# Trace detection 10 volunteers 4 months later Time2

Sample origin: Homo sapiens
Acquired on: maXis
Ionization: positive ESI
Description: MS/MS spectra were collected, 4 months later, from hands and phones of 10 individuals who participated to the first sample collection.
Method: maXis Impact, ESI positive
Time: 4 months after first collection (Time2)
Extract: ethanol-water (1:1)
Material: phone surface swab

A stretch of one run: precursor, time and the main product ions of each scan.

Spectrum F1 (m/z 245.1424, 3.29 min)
# 质荷比	相对强度
93.069	20
121.101	28
145.065	12
153.128	18
158.070	12
163.114	18
167.108	13
171.065	12
173.098	13
181.125	23
183.099	14
186.059	14
189.081	14
191.107	29
201.043	15
205.131	63
209.119	35
227.132	45
228.128	19
235.109	12
237.115	13
245.139	100

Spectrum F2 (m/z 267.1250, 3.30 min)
# 质荷比	相对强度
95.088	8
97.062	8
99.047	9
109.065	9
119.085	9
121.105	9
141.092	8
170.057	9
173.036	8
177.089	8
178.085	15
179.033	8
181.121	8
191.077	9
191.104	8
193.123	9
195.044	8
205.158	9
221.122	8
223.136	8
265.195	8
267.122	100

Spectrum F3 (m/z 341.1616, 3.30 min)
# 质荷比	相对强度
91.050	7
127.045	7
135.073	6
139.111	6
151.032	6
151.071	6
169.052	13
181.049	16
203.142	7
208.099	7
238.069	8
248.097	7
251.043	7
293.167	6
299.075	6
305.170	6
319.125	7
320.135	8
321.169	6
325.115	6
339.180	7
341.158	100

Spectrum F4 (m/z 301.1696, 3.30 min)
# 质荷比	相对强度
118.083	68
136.083	42
137.099	42
151.115	40
163.076	50
171.106	40
181.084	56
181.121	78
188.070	41
191.104	42
209.120	76
216.104	40
220.090	42
237.069	40
240.054	47
247.086	43
255.182	41
282.098	40
282.174	100
282.195	45
285.167	40
288.041	42

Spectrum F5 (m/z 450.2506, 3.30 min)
# 质荷比	相对强度
89.060	90
102.067	46
111.074	23
124.091	14
125.096	13
133.086	70
134.089	21
146.095	21
155.100	53
177.111	90
178.109	17
199.125	57
205.131	33
208.131	17
221.141	30
243.152	19
265.137	14
267.120	46
267.159	31
268.126	14
441.279	13
450.245	100

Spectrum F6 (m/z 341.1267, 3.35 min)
# 质荷比	相对强度
80.057	12
121.106	11
123.121	12
153.060	12
157.081	12
161.059	12
162.066	16
167.124	11
169.046	17
173.132	11
181.051	77
185.085	14
199.059	12
229.115	13
281.085	11
298.154	11
323.200	15
331.074	11
339.147	25
339.185	25
339.218	12
341.126	100

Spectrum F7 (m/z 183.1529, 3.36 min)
# 质荷比	相对强度
85.064	3
99.047	3
108.088	4
123.046	6
126.060	3
141.859	3
152.943	3
153.059	4
155.066	3
156.138	96
157.016	3
157.099	4
157.141	8
159.116	3
159.978	3
161.970	6
162.990	4
163.091	4
165.088	3
172.077	3
173.073	4
183.150	100

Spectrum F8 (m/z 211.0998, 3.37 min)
# 质荷比	相对强度
89.064	3
105.035	40
106.037	5
132.956	4
137.024	5
149.061	100
150.064	16
151.156	4
152.063	3
153.088	3
161.075	4
166.025	3
177.092	4
189.125	3
191.156	3
192.109	3
193.126	6
193.162	3
195.102	3
195.142	4
201.095	5
211.100	21

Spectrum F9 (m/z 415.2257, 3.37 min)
# 质荷比	相对强度
101.063	8
115.078	7
123.080	7
155.094	8
166.084	7
167.070	41
178.115	8
181.048	12
201.139	8
205.139	7
233.080	100
233.197	7
234.083	34
244.111	8
259.162	7
286.160	9
290.120	8
352.211	8
357.140	18
369.113	8
395.227	9
413.227	7

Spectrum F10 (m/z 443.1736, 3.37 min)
# 质荷比	相对强度
117.080	8
144.075	9
178.060	10
187.023	7
233.080	100
234.083	29
235.100	18
241.104	9
273.154	7
277.124	7
279.124	8
299.079	8
303.057	7
338.169	8
347.197	7
378.238	8
382.123	7
382.237	8
383.217	11
408.227	8
441.199	7
441.240	18

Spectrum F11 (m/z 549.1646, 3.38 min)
# 质荷比	相对强度
181.054	34
185.088	19
186.075	19
232.125	20
233.074	41
275.141	21
335.170	19
336.202	21
337.104	28
369.683	19
401.117	27
465.169	20
502.740	22
507.270	19
516.284	34
516.786	35
524.263	44
524.768	36
526.278	19
537.798	19
547.256	23
549.160	100

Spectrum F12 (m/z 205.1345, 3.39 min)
# 质荷比	相对强度
95.061	5
101.063	7
107.044	6
149.048	8
161.055	9
162.077	6
164.049	7
166.081	8
169.018	6
175.082	8
178.121	15
179.119	9
181.084	11
184.074	8
184.109	7
185.061	7
186.064	8
187.969	7
193.082	8
196.088	9
202.105	7
205.133	100

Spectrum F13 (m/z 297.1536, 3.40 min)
# 质荷比	相对强度
107.051	28
131.052	46
133.067	51
134.067	30
175.113	34
177.090	27
195.080	30
199.075	26
200.082	42
211.075	37
223.078	33
224.085	31
237.092	91
251.107	25
254.071	24
261.138	33
267.090	59
279.137	100
280.192	30
281.141	33
285.101	39
295.143	28

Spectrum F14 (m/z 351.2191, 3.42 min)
# 质荷比	相对强度
143.115	35
147.079	35
183.101	35
191.104	33
199.124	35
203.007	34
225.055	35
230.092	59
235.096	57
251.127	48
264.106	45
271.132	100
273.126	34
296.079	36
305.135	34
319.346	50
332.198	36
333.209	53
335.231	54
339.122	35
349.165	50
349.194	70

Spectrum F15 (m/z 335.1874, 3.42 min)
# 质荷比	相对强度
91.055	5
133.109	5
138.043	5
140.118	6
143.104	9
151.042	6
201.075	5
205.034	6
216.111	5
219.097	6
248.114	5
256.137	5
263.096	5
265.097	5
276.192	5
303.109	5
308.091	6
313.089	5
315.121	8
316.079	7
333.166	8
335.184	100

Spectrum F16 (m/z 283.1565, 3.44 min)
# 质荷比	相对强度
121.026	51
145.105	54
154.125	50
155.114	46
160.059	60
165.090	56
169.064	62
179.145	52
186.075	54
197.082	60
203.123	49
205.096	68
210.063	54
223.094	47
223.137	91
224.109	59
231.102	75
231.144	59
265.104	53
265.145	100
271.113	53
281.171	67

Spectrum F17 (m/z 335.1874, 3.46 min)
# 质荷比	相对强度
78.100	5
104.109	6
107.086	8
132.046	5
137.059	13
167.072	6
170.104	6
205.045	6
214.120	5
219.043	6
221.082	5
248.110	5
277.060	5
278.180	7
279.118	7
289.120	5
296.154	6
313.184	5
317.088	5
325.108	6
333.169	12
335.184	100

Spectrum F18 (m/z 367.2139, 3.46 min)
# 质荷比	相对强度
95.053	7
121.039	10
123.043	9
125.101	7
133.087	6
135.082	11
151.042	7
175.108	9
183.098	7
195.100	9
221.116	6
251.122	8
282.161	7
310.078	7
337.168	10
340.138	7
349.174	14
349.203	17
350.203	8
365.153	18
365.194	34
367.209	100

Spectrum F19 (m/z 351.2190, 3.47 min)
# 质荷比	相对强度
95.049	8
123.046	14
125.057	8
165.095	15
195.055	10
220.081	10
233.112	9
235.094	75
246.092	8
247.077	11
262.147	8
282.108	9
293.143	11
303.090	10
320.164	10
333.098	8
335.185	12
336.058	9
349.159	13
349.174	16
349.202	10
351.215	100

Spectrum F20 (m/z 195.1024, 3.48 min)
# 质荷比	相对强度
83.021	16
83.084	19
96.954	18
100.020	14
122.061	17
129.052	14
131.088	19
133.963	18
138.034	16
139.010	14
154.968	17
165.060	17
174.070	21
177.089	20
180.078	16
182.108	15
183.063	22
183.082	21
184.107	16
189.021	17
193.057	16
195.100	100

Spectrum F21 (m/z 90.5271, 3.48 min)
# 质荷比	相对强度
79.018	100
79.081	8
80.650	17
88.023	56
88.735	19
90.526	47

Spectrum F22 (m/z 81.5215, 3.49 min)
# 质荷比	相对强度
79.019	100
79.519	50

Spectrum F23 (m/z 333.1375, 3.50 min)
# 质荷比	相对强度
99.085	13
112.051	13
137.061	100
139.055	14
151.080	15
167.071	98
168.075	15
175.148	13
241.087	17
241.150	13
271.103	13
272.103	19
282.101	14
286.106	15
287.136	21
289.102	18
300.064	14
303.116	18
314.175	13
315.123	52
317.170	14
326.128	16

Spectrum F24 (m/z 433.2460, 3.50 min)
# 质荷比	相对强度
122.105	4
133.082	4
155.070	4
155.109	4
178.060	4
181.083	4
242.113	4
270.101	4
273.056	4
303.047	4
308.109	4
332.180	4
359.141	4
359.190	4
360.103	4
375.193	4
411.268	4
413.214	4
415.874	4
416.211	4
417.220	6
433.241	100

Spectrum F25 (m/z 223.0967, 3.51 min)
# 质荷比	相对强度
95.053	32
105.068	23
109.098	28
133.104	26
137.964	25
141.092	25
149.096	22
159.940	23
161.153	28
165.065	24
165.098	22
166.081	26
184.985	25
187.146	24
193.098	34
195.085	33
196.083	23
201.094	28
202.114	25
205.138	25
210.083	27
223.096	100

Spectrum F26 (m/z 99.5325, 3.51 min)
# 质荷比	相对强度
88.008	60
88.024	77
97.029	100

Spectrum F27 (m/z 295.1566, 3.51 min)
# 质荷比	相对强度
110.029	9
135.043	10
135.079	8
160.079	8
165.094	9
169.047	8
183.104	8
206.086	8
211.077	34
217.161	9
223.080	14
225.089	13
231.159	8
241.088	11
250.133	8
253.115	12
261.188	9
267.139	9
274.050	9
279.139	61
287.107	9
295.154	100

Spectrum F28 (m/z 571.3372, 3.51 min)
# 质荷比	相对强度
133.087	98
177.054	68
177.116	77
179.126	41
184.074	57
188.103	74
215.071	43
221.138	48
232.136	79
254.137	56
265.133	52
285.123	57
299.169	44
309.182	42
336.189	62
398.828	53
538.953	42
540.511	43
568.785	42
569.317	100
569.650	49
571.334	65

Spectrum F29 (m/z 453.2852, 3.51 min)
# 质荷比	相对强度
99.043	8
133.085	13
147.080	7
165.093	7
173.079	8
217.104	13
233.139	7
243.173	8
276.166	7
297.100	7
335.146	12
335.194	8
395.247	7
398.129	10
415.077	10
423.228	9
431.221	8
435.270	20
443.105	8
451.231	45
451.270	55
453.281	100

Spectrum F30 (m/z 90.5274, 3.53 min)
# 质荷比	相对强度
79.019	39
79.343	15
81.526	12
88.023	100
88.520	42
89.022	41

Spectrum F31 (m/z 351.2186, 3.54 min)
# 质荷比	相对强度
114.091	13
125.102	15
134.032	13
166.094	15
168.065	15
181.054	13
182.945	13
188.103	14
195.103	14
208.123	13
218.134	13
251.126	13
252.055	16
258.989	13
292.232	13
305.091	14
314.115	13
315.202	20
333.195	18
349.164	40
349.203	14
351.215	100

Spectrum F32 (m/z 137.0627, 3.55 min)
# 质荷比	相对强度
78.040	6
116.934	1
119.085	7
122.038	12
137.060	100

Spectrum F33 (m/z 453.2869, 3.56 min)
# 质荷比	相对强度
124.083	13
153.098	12
185.002	11
232.083	11
235.097	14
249.152	12
251.132	11
263.166	11
264.132	13
279.037	11
321.166	11
323.231	11
346.084	11
349.115	12
353.192	13
360.035	11
371.860	11
417.266	14
433.250	15
435.260	22
444.056	12
451.265	100

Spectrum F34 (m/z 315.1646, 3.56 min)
# 质荷比	相对强度
95.049	44
99.041	38
107.049	46
107.095	52
147.132	41
150.082	49
150.101	39
155.105	37
156.079	48
174.075	41
175.127	47
211.073	39
225.144	39
226.208	39
246.086	40
274.109	46
279.087	41
279.142	100
284.120	39
294.140	51
305.129	38
313.076	42

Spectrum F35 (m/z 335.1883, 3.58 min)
# 质荷比	相对强度
125.094	7
137.053	7
137.102	7
159.096	7
167.065	7
167.099	8
202.939	7
209.121	12
241.160	8
259.091	7
290.065	8
291.117	8
295.161	8
299.196	7
299.950	8
307.815	7
310.082	7
313.096	7
319.186	7
333.065	10
333.168	15
335.185	100

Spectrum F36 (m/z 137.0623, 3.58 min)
# 质荷比	相对强度
91.053	28
106.017	27
109.032	29
114.110	18
118.976	20
119.085	21
122.040	33
126.993	35
137.064	100

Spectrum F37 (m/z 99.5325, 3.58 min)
# 质荷比	相对强度
79.019	98
88.000	73
97.029	100

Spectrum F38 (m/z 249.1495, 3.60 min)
# 质荷比	相对强度
108.053	14
108.090	14
109.063	13
125.063	16
139.076	13
143.019	17
152.049	14
167.060	16
168.052	13
177.065	14
179.038	14
202.072	17
205.082	17
207.070	15
207.119	13
214.170	16
218.067	14
225.117	17
232.135	15
236.112	13
239.130	20
249.147	100

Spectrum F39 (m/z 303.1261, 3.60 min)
# 质荷比	相对强度
96.055	39
97.068	25
121.106	25
137.059	100
149.058	33
163.120	25
179.062	33
183.060	26
184.096	30
194.098	32
209.057	25
211.033	31
218.093	25
227.092	32
237.054	29
255.169	26
256.163	42
259.082	25
262.940	26
270.117	30
285.215	27
292.177	25

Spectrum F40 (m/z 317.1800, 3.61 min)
# 质荷比	相对强度
107.049	100
109.065	19
125.094	44
148.085	35
149.061	21
163.114	19
169.023	19
172.106	21
181.049	35
200.105	19
222.120	25
239.124	20
239.146	18
269.111	24
279.120	20
281.151	29
287.117	20
297.120	19
298.157	19
309.220	21
315.133	18
315.175	30

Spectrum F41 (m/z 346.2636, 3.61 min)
# 质荷比	相对强度
99.079	18
114.127	22
151.077	11
171.107	12
173.120	18
183.104	10
193.082	18
202.112	10
209.017	11
209.135	10
232.157	16
233.159	10
249.108	14
257.099	11
293.216	11
311.187	11
313.064	14
325.162	13
325.654	12
328.239	14
338.184	10
346.262	100

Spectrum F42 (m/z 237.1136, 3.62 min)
# 质荷比	相对强度
121.069	6
126.098	7
143.071	8
145.104	9
146.064	8
147.119	8
154.063	10
161.047	7
167.032	10
167.073	7
176.039	10
179.081	7
187.070	10
195.069	7
197.084	8
201.094	7
202.027	7
205.011	8
211.030	6
218.113	8
221.125	8
237.111	100

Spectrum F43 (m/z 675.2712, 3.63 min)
# 质荷比	相对强度
151.040	100
163.077	30
169.046	30
265.097	30
291.164	39
313.098	35
323.145	35
330.173	31
331.114	34
335.187	54
346.266	41
347.181	33
349.200	37
351.175	33
363.216	32
377.167	31
378.153	30
378.210	31
460.229	30
599.228	34
606.331	30
657.627	29

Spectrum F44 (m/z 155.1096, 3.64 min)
# 质荷比	相对强度
77.039	4
81.038	4
85.030	9
85.957	4
91.054	5
93.069	7
95.046	4
95.086	51
96.053	5
96.089	6
99.046	4
99.081	15
101.063	6
109.103	19
113.061	12
113.096	7
119.085	8
127.111	9
131.053	6
133.064	4
137.096	25
155.107	100

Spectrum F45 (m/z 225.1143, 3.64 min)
# 质荷比	相对强度
83.086	14
91.074	19
95.088	14
97.966	16
98.983	17
99.006	22
109.025	16
109.042	14
115.041	15
137.093	16
143.076	17
151.112	14
153.051	17
169.026	14
183.060	18
192.093	14
203.083	17
204.091	15
207.097	23
207.137	15
209.155	13
225.111	100

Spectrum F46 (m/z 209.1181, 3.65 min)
# 质荷比	相对强度
82.075	36
83.086	32
102.034	38
108.088	32
109.102	31
117.073	36
119.090	51
123.077	44
133.100	100
135.078	30
137.098	71
149.134	36
162.995	31
165.075	35
169.054	39
173.097	32
173.133	34
175.150	56
177.055	63
185.067	39
191.142	58
193.158	34

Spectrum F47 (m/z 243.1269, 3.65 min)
# 质荷比	相对强度
103.060	25
115.079	23
117.958	19
119.081	22
121.067	24
121.106	26
133.099	40
145.099	20
151.127	21
156.092	23
161.101	35
162.107	28
163.086	22
166.058	21
179.104	21
180.113	26
183.136	32
183.974	22
209.157	20
221.107	41
225.110	100
237.085	25

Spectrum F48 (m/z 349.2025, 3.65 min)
# 质荷比	相对强度
95.047	19
153.089	27
159.025	21
169.103	19
181.054	18
183.085	17
198.061	18
199.146	18
219.037	20
222.138	19
224.160	20
229.079	22
235.088	19
254.086	18
293.215	18
304.111	23
311.106	20
322.115	21
339.118	19
340.171	21
347.217	22
349.201	100

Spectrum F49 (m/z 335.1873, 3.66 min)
# 质荷比	相对强度
113.062	12
121.034	13
121.067	12
153.069	12
155.112	12
182.073	19
185.102	14
199.070	12
209.051	12
221.119	11
222.079	12
223.121	11
252.158	12
253.050	11
275.082	11
299.068	13
305.087	13
308.115	14
319.190	14
322.162	12
333.166	24
335.186	100

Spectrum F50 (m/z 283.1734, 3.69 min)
# 质荷比	相对强度
106.998	7
107.050	100
108.051	10
109.067	7
109.096	7
121.062	9
122.057	8
129.058	6
133.067	12
147.079	10
163.112	7
168.191	7
189.125	30
193.093	9
194.026	7
202.080	7
205.127	7
236.099	7
244.101	9
252.174	8
276.149	7
281.186	9

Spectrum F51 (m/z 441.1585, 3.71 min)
# 质荷比	相对强度
89.056	5
137.056	8
151.076	5
169.122	6
237.146	7
239.121	6
266.122	6
270.153	5
275.126	5
300.175	5
319.243	5
348.161	5
384.153	5
393.239	10
394.120	5
418.122	6
421.274	5
423.268	13
439.222	11
439.265	25
439.522	5
441.153	100

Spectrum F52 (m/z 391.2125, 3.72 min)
# 质荷比	相对强度
89.056	7
125.062	8
166.089	8
173.080	7
181.087	7
192.093	7
196.079	7
199.095	7
205.091	7
213.120	11
219.147	7
221.064	13
237.094	7
251.130	10
297.122	7
315.075	7
332.220	7
372.172	8
373.195	14
389.157	14
389.251	23
391.211	100

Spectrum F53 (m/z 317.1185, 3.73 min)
# 质荷比	相对强度
95.086	42
99.051	55
109.106	63
111.094	47
158.995	46
164.077	44
174.101	52
178.070	53
185.102	44
187.002	42
200.170	45
200.998	44
210.068	45
218.123	52
225.126	51
231.190	43
244.089	45
251.107	73
266.034	46
281.082	42
298.200	100
299.140	43

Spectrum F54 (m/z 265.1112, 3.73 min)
# 质荷比	相对强度
93.071	35
109.104	29
127.085	35
128.047	32
130.060	32
145.066	57
161.135	30
169.075	33
173.061	90
178.073	35
187.092	31
190.057	59
191.065	33
191.111	34
205.090	100
212.092	34
214.076	33
217.080	57
223.101	58
231.014	35
248.171	34
265.108	53

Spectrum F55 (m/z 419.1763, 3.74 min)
# 质荷比	相对强度
167.069	25
173.059	20
176.044	16
179.075	16
190.067	23
205.086	65
206.082	17
217.083	100
223.095	19
235.092	50
264.860	18
265.109	25
280.089	20
288.190	20
317.155	15
323.129	19
391.127	20
401.151	22
401.165	15
403.172	16
403.230	36
417.223	18

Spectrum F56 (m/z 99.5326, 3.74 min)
# 质荷比	相对强度
77.647	90
81.517	41
84.556	28
88.028	97
90.783	81
97.027	100

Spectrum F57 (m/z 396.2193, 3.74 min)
# 质荷比	相对强度
85.066	27
125.023	23
155.102	25
193.073	31
209.051	24
219.138	26
237.112	24
239.081	37
264.169	100
265.176	51
276.195	24
277.129	25
287.080	24
302.150	23
305.174	31
359.182	33
362.168	25
377.188	23
378.207	29
391.962	25
394.256	27
396.216	27

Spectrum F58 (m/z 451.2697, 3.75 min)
# 质荷比	相对强度
98.031	15
109.104	15
159.083	14
161.128	15
175.087	19
177.112	16
183.068	14
198.058	14
215.123	16
245.135	15
256.143	18
265.139	18
266.934	15
335.180	14
407.250	16
411.141	32
431.217	18
432.121	15
434.257	16
449.216	37
449.254	64
451.264	100

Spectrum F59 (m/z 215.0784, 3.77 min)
# 质荷比	相对强度
98.065	72
120.068	94
125.990	64
135.084	75
139.015	60
151.120	64
152.063	100
166.998	69
171.182	56
183.082	75
184.090	64
184.996	65
185.039	61
187.010	71
191.993	72
193.081	89
196.077	76
196.143	64
198.122	61
202.057	99
205.064	89
207.013	61

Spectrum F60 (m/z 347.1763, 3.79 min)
# 质荷比	相对强度
93.067	5
111.045	30
112.046	6
129.055	64
130.058	10
131.058	5
147.065	16
153.086	5
163.119	5
183.101	13
201.113	100
202.117	7
219.121	5
231.098	4
236.081	5
257.116	5
310.241	4
311.221	5
311.253	7
328.122	5
329.157	28
330.170	10
